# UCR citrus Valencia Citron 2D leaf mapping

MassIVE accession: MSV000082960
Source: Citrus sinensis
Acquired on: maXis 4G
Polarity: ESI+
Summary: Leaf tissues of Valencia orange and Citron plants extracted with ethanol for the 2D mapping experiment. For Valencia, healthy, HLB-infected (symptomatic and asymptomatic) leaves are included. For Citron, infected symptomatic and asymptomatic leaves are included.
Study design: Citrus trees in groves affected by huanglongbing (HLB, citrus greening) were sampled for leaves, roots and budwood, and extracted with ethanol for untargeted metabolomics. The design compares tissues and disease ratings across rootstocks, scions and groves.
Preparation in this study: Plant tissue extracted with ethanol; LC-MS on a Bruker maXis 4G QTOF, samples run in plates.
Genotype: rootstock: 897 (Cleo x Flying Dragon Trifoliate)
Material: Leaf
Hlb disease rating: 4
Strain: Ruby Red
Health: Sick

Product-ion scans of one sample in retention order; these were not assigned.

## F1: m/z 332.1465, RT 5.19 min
109.0996:104
133.1015:64
135.0045:45
135.1145:114
140.0402:74
149.0274:89
149.0597:999
153.1259:178
163.0458:79
175.0386:57
187.0819:54
192.9984:45
211.0285:52
213.0576:77
215.0693:40
220.9070:77
239.0874:79
246.9191:54
279.2380:64
285.0643:49
300.9078:42
308.9033:40
312.2148:42

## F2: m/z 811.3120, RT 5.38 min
409.1627:132
425.1359:999
426.1409:187
427.1346:55

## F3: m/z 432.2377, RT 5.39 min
78.0163:112
91.0554:65
97.1077:112
104.9827:129
105.0436:119
105.0682:622
107.0822:109
111.0422:109
119.0511:126
121.0662:652
122.0591:88
129.0528:133
137.0401:71
147.0634:78
233.1100:85
243.0630:88
267.1212:442
269.1296:68
269.1937:139
273.0546:68
302.1538:102
316.8823:75
374.8917:116
387.1786:999
388.1837:269
389.1935:166
403.1028:85
432.2419:374

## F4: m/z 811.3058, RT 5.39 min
104.9399:69
147.1192:77
177.0174:53
240.1276:50
242.9109:55
250.9116:50
264.9509:63
305.0475:55
389.1204:87
391.0680:58
403.1366:100
404.0812:50
409.1730:122
425.1367:999
426.0980:87
426.1459:148
427.1340:108
443.9691:50
450.2892:77
479.9957:55
559.0667:61
653.2977:63
674.0806:50
695.9795:61
701.2962:63
748.7751:53
796.3729:55
807.5679:55

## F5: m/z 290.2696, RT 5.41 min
113.0466:37
158.9648:85
214.8714:54
219.1696:54
220.9311:141
229.0893:72
241.2641:37
242.2493:316
243.2515:76
251.0656:41
262.9341:57
272.2464:41
272.2616:48
275.0753:41
290.2686:999

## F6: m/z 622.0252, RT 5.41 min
102.0655:41
140.0677:29
144.9609:32
158.0224:34
169.0415:38
243.9104:42
243.9473:44
245.9345:90
267.9399:56
285.2460:29
289.9299:41
337.1607:37
393.9684:48
408.9041:36
409.1683:89
410.1690:32
444.1671:41
475.9912:112
477.9907:44
501.8874:34
533.1981:52
540.0032:58
541.0040:32
558.0119:38
585.9983:46
603.2577:30
620.2238:30
622.0270:999

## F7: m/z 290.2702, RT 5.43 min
89.0624:109
90.9813:134
98.9859:159
109.0970:184
122.0858:169
176.9882:75
216.9478:55
220.9355:89
223.0678:159
229.0928:184
231.0202:109
242.2399:259
247.1162:144
272.0525:75
272.2509:70
288.2692:114
290.2736:999

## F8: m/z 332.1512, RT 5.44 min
89.0567:82
93.0706:69
97.0642:87
109.0972:127
113.0956:82
127.1098:127
135.1186:164
137.1316:69
139.1149:82
140.9142:100
147.0053:79
149.0367:159
149.0597:999
150.0615:198
153.1311:108
163.0379:275
170.1245:140
201.0571:69
241.0814:87
267.1957:77
279.2387:307
280.2491:69
284.9454:74
287.1226:127
297.1728:95
297.2420:77
308.8580:79
330.1945:137

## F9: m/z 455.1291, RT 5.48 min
114.9288:72
132.8811:37
134.9966:40
219.0123:57
262.9597:46
267.9533:40
303.1826:40
316.9412:35
326.3958:59
330.1183:53
342.8455:42
355.2280:44
360.8995:44
361.8608:50
371.1989:57
395.1738:40
395.9290:35
397.1012:72
410.8603:42
412.8838:50
412.9242:77
425.0853:525
426.0526:66
426.0804:101
440.1126:134
441.1180:42
453.1153:53
455.1302:999

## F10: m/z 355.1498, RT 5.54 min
163.0390:108
198.0589:95
216.0631:136
220.1334:113
220.9440:136
227.1297:95
234.9631:172
256.0557:122
269.1354:81
271.0836:127
277.2080:181
285.1290:136
286.0492:63
339.1133:54
347.9902:63
349.0568:90
350.0537:108
351.0549:104
353.1389:267
353.3047:81
355.1510:999

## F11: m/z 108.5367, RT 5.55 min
87.0061:364
89.5044:86
96.0101:142
97.5145:291
98.5126:999
99.4851:46
105.0126:89

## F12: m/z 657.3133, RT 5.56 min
127.0186:26
140.0572:37
144.0431:29
217.1050:27
227.0907:37
230.8315:28
245.1402:57
252.1254:32
267.1139:41
267.1609:30
313.1241:27
359.1747:30
399.0338:27
410.9286:26
411.2273:34
413.1790:245
414.1799:67
433.1719:29
453.2161:72
454.2006:30
472.9866:30
552.7569:26
587.2986:34
610.8690:28
618.1227:27
623.1249:29
647.4010:32
657.3104:999

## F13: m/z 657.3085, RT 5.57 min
129.0542:19
135.0537:18
187.0982:39
227.0887:47
227.1337:63
229.1395:16
245.1402:57
267.1202:24
268.1243:24
275.9967:21
360.8898:16
362.7671:18
372.9304:17
378.2311:17
402.9552:21
413.1800:106
435.1550:17
453.2071:64
454.2185:26
496.2801:31
556.8326:18
561.2662:18
566.5526:23
570.7542:23
594.8875:21
618.3405:26
654.3609:26
657.3096:999

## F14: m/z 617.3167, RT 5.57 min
111.0207:155
135.1138:155
148.9812:247
169.0852:221
170.0917:144
175.1591:144
187.0956:386
188.0977:129
227.1211:185
245.1343:278
246.9156:144
261.9515:134
265.9300:185
290.0052:124
331.9556:139
337.1005:232
349.2362:129
352.9437:134
353.0123:160
373.2035:330
397.1357:170
470.1295:124
498.3192:139
522.1705:129
526.9188:129
529.8696:144
566.1962:180
617.3185:999

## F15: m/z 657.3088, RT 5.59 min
129.0566:22
146.0775:31
169.0225:26
169.9819:22
173.0782:23
174.9536:26
198.9516:26
212.1332:30
228.0933:30
245.1284:44
267.1179:33
293.0289:43
298.1458:25
311.0545:24
337.1403:26
361.1041:24
375.1975:20
395.8921:22
413.1747:156
414.1622:20
414.2278:31
435.2086:38
439.2806:21
453.2128:77
639.0730:31
639.3318:41
655.3557:34
657.3106:999

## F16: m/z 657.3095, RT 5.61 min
104.9188:39
111.0455:24
169.0837:61
187.0983:39
195.1385:22
209.0909:22
227.0930:61
227.1295:37
245.1384:39
246.1430:23
267.1208:28
303.1715:25
343.1199:20
344.9709:28
374.1922:30
413.1748:103
414.1827:61
428.7643:24
428.8927:23
434.2320:22
436.1121:20
453.2071:185
454.2078:54
520.8416:24
531.2007:30
639.3727:20
654.3632:19
657.3113:999

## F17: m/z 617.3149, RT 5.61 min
111.0302:66
129.0571:76
149.0001:71
187.0929:271
245.1396:210
246.1405:81
254.8304:71
287.1255:66
288.9269:76
290.9237:68
291.9213:89
292.9373:63
313.1219:76
337.1151:112
350.8832:76
373.1888:119
413.2176:104
455.9742:63
491.7626:71
521.9373:71
529.0853:89
530.7583:71
541.0576:91
559.2658:160
559.4689:63
585.4975:96
593.0759:63
617.3154:999

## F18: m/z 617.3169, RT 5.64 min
111.0438:311
169.0775:290
187.0978:326
245.1375:420
245.9355:159
246.9192:210
246.9773:159
247.1560:174
273.9394:188
288.9248:217
352.9489:232
353.9476:188
355.1816:246
393.9831:188
413.2613:232
431.1942:166
442.8440:210
455.8699:261
470.2279:159
477.9889:340
480.7680:188
540.0021:174
548.7563:181
552.9283:188
559.2867:188
573.2866:159
600.3333:246
617.3146:999

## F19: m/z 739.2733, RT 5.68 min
215.0316:91
365.0634:149
367.1520:354
368.1559:74
380.0890:68
395.1103:999
396.1134:186
397.1178:60

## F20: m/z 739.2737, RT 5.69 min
215.0329:43
365.0616:116
366.0645:64
367.1516:294
368.1547:66
380.0742:49
395.1094:999
396.1135:294
397.1148:31

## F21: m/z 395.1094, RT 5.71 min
100.0478:59
152.9980:63
165.0808:61
194.1237:39
199.1444:50
241.1096:50
264.9146:63
266.9571:35
267.0536:48
316.9320:28
331.1798:48
337.1106:33
349.0857:63
351.1820:35
358.1874:57
365.0618:215
366.0730:81
367.0319:44
370.8942:59
373.0923:37
375.2981:35
379.3011:46
380.0924:128
380.2609:28
380.3298:33
380.7013:35
391.3933:30
395.1079:999

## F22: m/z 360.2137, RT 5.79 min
105.0330:434
125.1000:405
138.0403:434
149.0587:405
163.0278:449
163.0426:999
163.0658:275
163.0871:362
212.0751:304
226.9647:333
237.0532:391
244.0688:449
248.9367:463
262.9904:275
266.9110:275
294.9233:304
295.0580:376
298.0893:275
314.9507:289
315.0998:854
316.0830:362
325.2308:246
342.2569:304
343.0771:926
344.0854:839
357.7936:246
358.1677:318
360.2126:275

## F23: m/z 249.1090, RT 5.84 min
125.0916:653
184.9746:999
186.9030:730
192.1808:884
207.0182:730
211.9881:768
215.0302:960
229.0460:768
242.9437:461

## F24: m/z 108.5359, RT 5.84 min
86.0062:333
87.0056:999
96.0104:357
102.0105:274
105.0106:190

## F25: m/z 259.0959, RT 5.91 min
174.0308:114
188.1696:100
210.9507:78
223.1668:119
227.0678:178
228.0746:96
229.0510:333
231.8943:87
243.0647:82
254.9544:128
257.1501:96
259.0924:999

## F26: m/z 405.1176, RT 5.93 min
177.0312:32
202.0619:25
205.0083:22
227.0730:31
236.9694:22
287.0175:30
287.0446:22
289.0344:24
298.0516:25
307.1363:25
311.0560:25
317.0365:77
324.9359:21
329.0745:31
332.0088:32
332.0511:96
333.0554:37
347.0072:25
347.0756:205
353.0615:29
354.0754:37
357.0640:105
358.9299:33
375.0714:292
376.0736:54
390.0546:25
390.0917:53
405.1147:999

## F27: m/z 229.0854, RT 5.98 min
114.9726:65
115.0417:188
128.9487:147
143.0435:200
146.9571:82
147.0477:159
155.0844:147
156.0919:147
157.8584:65
159.0536:488
159.9654:94
163.9670:194
164.9268:112
173.0598:288
175.0372:999
181.9488:200
186.9543:159
187.0236:176
187.0681:71
189.0544:100
196.1097:165
197.0694:123
204.9589:112
211.0473:94
211.0936:294
213.0518:129
214.0679:176
227.0643:82

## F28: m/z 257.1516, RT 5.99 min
131.0493:129
169.1230:149
173.0938:55
178.1346:184
179.1834:144
194.9512:94
203.0673:99
212.9624:129
213.0573:80
214.0307:144
214.9210:70
216.0760:129
232.1525:99
235.9651:114
244.0480:124
244.8715:124
257.1507:999

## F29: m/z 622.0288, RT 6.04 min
125.9881:31
137.0033:31
184.1253:34
204.9760:37
207.0685:46
218.9219:53
227.9324:33
230.2509:31
247.9335:33
248.9160:33
255.0017:34
266.9739:34
269.9372:94
270.9792:33
310.9533:48
329.9668:45
337.1144:48
344.0886:38
349.9705:57
388.1302:45
391.9779:35
413.9749:46
475.9934:91
477.9775:65
536.8238:40
540.0033:171
577.4717:40
622.0265:999

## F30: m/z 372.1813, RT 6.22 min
77.0377:44
81.0719:147
83.0478:64
83.0867:44
84.0788:44
93.0711:73
107.0848:85
133.1024:46
135.1162:512
153.0872:56
153.1281:999
154.1308:99
158.9652:60
177.0199:50
187.0336:66
201.8593:46
202.9974:38
203.0366:600
204.0408:79
268.2637:121
292.2574:54
325.0252:81
335.1761:48
337.1515:46
338.1441:54
352.9876:52
353.1385:52
372.1776:54

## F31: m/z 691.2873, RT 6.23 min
107.0881:40
109.0992:54
123.1166:41
135.1151:44
145.0474:44
145.1059:43
159.1194:60
173.1354:76
224.0100:146
225.0200:222
226.0196:56
242.0167:46
243.0247:76
243.2097:45
245.0978:37
261.2227:222
262.2247:54
279.2341:72
335.2625:94
337.1407:55
353.2722:629
354.2665:82
373.1273:53
376.9959:44
377.1351:999
378.1408:200
379.1393:56
497.3054:75

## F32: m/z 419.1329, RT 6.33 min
97.9716:93
233.1943:97
256.0570:74
288.9207:108
300.0696:152
317.0715:82
334.1333:82
343.0303:74
345.0621:74
346.0734:134
347.0845:123
353.1804:85
358.9177:108
359.1248:156
361.0944:123
361.8736:78
365.3935:85
371.0859:104
373.0997:89
373.9843:74
377.9748:78
383.0035:85
386.0986:160
389.0896:546
390.0870:93
399.3140:104
404.1137:197
419.1316:999

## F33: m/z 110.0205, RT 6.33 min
87.0036:999
88.0023:158
96.0088:599
96.9301:83
97.0078:152
99.0075:241

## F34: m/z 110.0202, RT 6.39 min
77.9990:169
87.0044:999
88.0057:53
96.0097:688
97.0103:160
98.0134:89
99.0125:299
105.0131:61
106.0160:48
110.0172:35

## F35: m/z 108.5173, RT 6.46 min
78.0002:280
87.0043:701
88.0060:149
96.0117:999

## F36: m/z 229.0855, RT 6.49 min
84.9569:48
114.9594:71
118.9453:35
128.9480:52
130.1523:44
163.0556:52
173.0640:104
175.0381:54
176.0472:117
181.9628:75
186.1104:67
188.0865:81
200.1319:31
201.0534:33
201.0800:25
211.0781:35
213.0388:42
213.0600:35
214.0578:44
226.1642:56
229.0847:999

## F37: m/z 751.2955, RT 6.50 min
135.1140:87
153.1274:999
154.1304:152
361.0786:33
389.0877:128
419.1349:253
420.1350:60
535.1617:33
563.1613:34
611.3815:31

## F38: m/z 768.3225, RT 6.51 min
81.0735:66
93.0693:63
135.1158:339
153.1270:999
163.0351:72
165.0543:82
317.0598:55
339.0854:70
361.0844:72
363.1508:72
371.0788:52
389.0883:340
390.0904:55
401.1227:71
404.1144:79
419.1335:928
420.1379:279
441.1120:71
489.1163:54
504.1380:73
535.1613:82
536.1600:54
553.1722:70
563.1559:130
715.2747:98
733.3025:103
751.3308:52
768.3222:593

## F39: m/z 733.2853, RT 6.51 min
132.0183:90
135.1185:363
151.0754:119
153.1325:109
165.0597:97
211.1220:66
227.0492:71
297.1431:66
345.0992:114
364.1518:69
371.0721:100
386.1237:95
387.1082:74
401.1161:152
419.1371:999
420.1357:206
421.1362:85
489.1960:69
504.1419:107
535.1587:116
536.1599:78
558.9637:69
559.1782:69
563.1949:71
654.2786:76
669.2684:71
692.0071:69
728.8391:90

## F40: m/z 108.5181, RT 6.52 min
87.0041:999
88.9529:168
95.0029:290
95.0330:221
96.0083:946
98.0183:229

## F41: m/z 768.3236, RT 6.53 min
104.1093:140
152.0817:115
251.0396:115
253.0674:150
294.8891:120
338.1125:125
363.1198:185
373.2441:115
388.1234:165
407.0645:115
419.1404:999
420.1461:345
429.8765:140
491.9572:135
502.7712:155
530.0692:110
535.1591:180
554.2717:115
563.1586:265
587.0677:110
592.6119:110
677.2432:110
680.1637:165
701.9875:130
703.8591:120
719.8862:115
765.2202:115
768.3282:355

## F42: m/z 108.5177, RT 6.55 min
76.9990:345
87.0044:416
87.0903:380
93.0582:321
96.0111:999
105.0137:738

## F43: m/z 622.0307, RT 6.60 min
185.9506:35
207.1700:35
244.9255:43
246.9221:57
254.0739:32
259.1269:32
282.9693:32
283.0199:111
288.9205:48
298.9064:35
302.0371:37
331.9550:36
337.1097:35
337.2791:36
385.1507:36
393.9611:57
398.0355:33
413.9488:39
417.9538:40
477.9854:67
486.8531:33
539.9388:41
540.0071:36
541.1227:33
594.1725:39
619.2913:215
620.2970:79
622.0298:999

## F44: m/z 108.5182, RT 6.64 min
77.9977:159
86.0069:340
87.0044:861
96.0107:999

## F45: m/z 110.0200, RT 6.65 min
87.0053:999
95.0078:258
95.9777:245
96.0098:889
97.0085:135
99.0137:180

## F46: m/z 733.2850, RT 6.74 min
93.0677:89
101.0573:37
107.0869:102
135.1159:255
165.0555:83
175.1113:36
181.1208:36
197.0542:51
200.0755:45
224.0073:41
253.0685:47
371.0789:107
376.0122:44
377.1360:806
378.1014:87
378.1470:60
386.1072:44
389.0876:83
390.1085:37
401.1233:999
402.1266:241
419.1380:195
420.1420:81
421.1469:60
563.1488:40
565.1707:36
715.2656:40
715.5321:40

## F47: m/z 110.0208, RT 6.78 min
86.0059:122
87.0041:999
96.0098:682
97.0095:110
99.0133:146
101.9687:142
105.0147:142

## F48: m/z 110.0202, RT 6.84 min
77.9980:134
85.9886:197
86.0049:165
87.0037:999
95.0121:185
96.0087:573
96.9972:172
97.0119:274
98.0091:235
99.0121:706
99.9503:210
105.0130:165

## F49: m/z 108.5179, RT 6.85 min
77.9977:288
86.0085:363
87.0055:999
96.0053:242
97.0069:409

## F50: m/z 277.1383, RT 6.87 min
77.0365:26
79.0529:42
81.0610:27
83.0126:27
95.0886:44
119.0173:41
119.0870:42
128.0208:29
131.0041:173
149.0107:130
156.0358:492
158.9953:30
167.0223:29
168.0468:30
176.1199:28
177.0082:120
180.9510:32
182.9988:30
185.0236:37
191.0251:27
198.1117:26
203.0238:60
210.0472:26
217.0759:46
227.0211:42
248.8926:27
256.0258:27
277.1380:999

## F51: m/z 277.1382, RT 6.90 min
81.0690:58
93.0688:83
112.9646:78
114.9653:67
118.9209:72
120.0877:50
125.0995:133
131.0030:103
149.0130:347
156.0367:344
161.1277:86
163.0027:58
165.0335:78
168.0231:55
177.0041:69
182.9283:72
192.1372:53
193.9082:97
213.9176:83
216.1042:86
217.1264:78
232.0559:78
233.0254:80
237.0135:55
245.1016:55
259.1241:69
263.2321:67
277.1383:999
